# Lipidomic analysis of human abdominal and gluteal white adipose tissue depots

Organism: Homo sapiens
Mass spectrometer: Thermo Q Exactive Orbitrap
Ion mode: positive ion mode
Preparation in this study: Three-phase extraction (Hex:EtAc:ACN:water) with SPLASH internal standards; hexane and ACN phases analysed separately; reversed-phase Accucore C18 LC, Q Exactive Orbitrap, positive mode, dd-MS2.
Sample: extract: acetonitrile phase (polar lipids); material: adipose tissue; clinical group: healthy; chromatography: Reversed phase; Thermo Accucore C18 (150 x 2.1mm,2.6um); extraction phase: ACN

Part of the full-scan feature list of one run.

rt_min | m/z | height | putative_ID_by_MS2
21.09 | 801.6955 | 1.0e6 |
21.58 | 902.8186 | 6.6e6 | TG 54:3, C57H104O6 [M+NH4]+
21.58 | 907.7739 | 4.9e6 | C57H104NaO6+
21.58 | 923.7470 | 7.6e5 |
21.76 | 876.8030 | 1.5e7 | TG 52:2, C55H102O6 [M+NH4]+
21.76 | 881.7581 | 1.0e7 | C55H102O6 [M+Na]+
21.76 | 897.7315 | 1.5e6 |
21.93 | 850.7875 | 6.1e6 |
21.93 | 855.7427 | 4.4e6 |
22.20 | 824.7717 | 1.4e6 |
22.20 | 829.7272 | 1.1e6 |
22.77 | 904.8345 | 1.8e6 | TG 54:2, C57H106O6 [M+NH4]+
22.77 | 909.7900 | 1.5e6 |
23.00 | 878.8186 | 1.6e6 | TG 52:1, C55H104O6 [M+NH4]+
23.00 | 883.7742 | 1.2e6 | C55H104O6 [M+Na]+
27.34 | 548.5051 | 7.1e5 |
27.38 | 279.1596 | 1.4e6 | C16H23O4+
27.74 | 418.2444 | 1.1e6 | C20H36NO8+
28.05 | 392.2884 | 1.8e6 |
28.09 | 369.1257 | 6.8e5 | C21H22O4P+
28.18 | 313.1439 | 1.1e6 | C19H20O4 [M+H]+
28.49 | 327.0786 | 1.3e6 |
28.71 | 395.3644 | 7.6e5 | C24H47N2O2+
29.11 | 329.0056 | 1.3e6 |
29.64 | 251.1858 | 7.7e5 | C12H27O5+
29.68 | 446.2758 | 1.2e6 | C22H40NO8+
30.57 | 327.0087 | 1.3e6 |
31.72 | 352.8981 | 1.2e6 |
31.81 | 876.8020 | 1.0e6 | TG 52:2, C55H102O6 [M+NH4]+
31.81 | 864.7659 | 8.3e5 |
31.81 | 851.7901 | 8.0e5 |
31.81 | 892.7969 | 7.1e5 |
31.81 | 890.7823 | 6.9e5 |
31.94 | 335.1259 | 1.5e6 |
32.07 | 414.2705 | 2.0e6 |
32.07 | 393.2991 | 8.5e5 |
32.16 | 420.8857 | 1.7e6 |
32.21 | 441.2985 | 6.9e5 |
32.25 | 413.2671 | 7.5e6 |
32.56 | 301.1416 | 1.9e6 |
32.56 | 304.3004 | 1.5e6 | C21H38N [M]+
32.56 | 488.8735 | 1.4e6 |
32.56 | 556.8610 | 1.2e6 |
32.56 | 692.8359 | 1.0e6 |
32.56 | 624.8485 | 9.8e5 |
32.56 | 760.8233 | 7.7e5 |
32.60 | 447.9049 | 8.5e5 |
32.60 | 270.9781 | 8.2e5 |
32.60 | 451.2312 | 6.6e5 |
32.65 | 430.9145 | 2.3e7 |
32.65 | 362.9267 | 1.6e7 |
32.65 | 498.9021 | 1.6e7 |
32.65 | 566.8896 | 1.2e7 |
32.65 | 634.8770 | 1.0e7 |
32.65 | 702.8644 | 8.8e6 |
32.65 | 770.8518 | 7.4e6 |
32.65 | 838.8392 | 6.0e6 |
32.65 | 906.8266 | 4.2e6 |
32.65 | 974.8144 | 3.0e6 |
32.65 | 294.9393 | 2.8e6 |
32.65 | 1042.8020 | 2.4e6 |
32.65 | 1110.7895 | 1.6e6 |
32.65 | 736.8582 | 1.3e6 |
32.65 | 872.8330 | 1.3e6 |
32.65 | 804.8458 | 1.2e6 |
32.65 | 446.8884 | 1.2e6 |
32.65 | 1178.7773 | 1.2e6 |
32.65 | 256.9624 | 9.1e5 |
32.65 | 378.9008 | 8.7e5 |
32.65 | 940.8206 | 8.7e5 |
32.65 | 1008.8082 | 8.1e5 |
32.65 | 668.8711 | 8.1e5 |
32.69 | 300.8958 | 1.6e6 |
32.69 | 368.8833 | 1.4e6 |
32.69 | 436.8712 | 1.3e6 |
32.69 | 504.8590 | 1.0e6 |
32.69 | 572.8466 | 9.3e5 |
32.69 | 514.8762 | 8.3e5 |
32.69 | 640.8337 | 7.7e5 |
32.69 | 708.8211 | 6.6e5 |
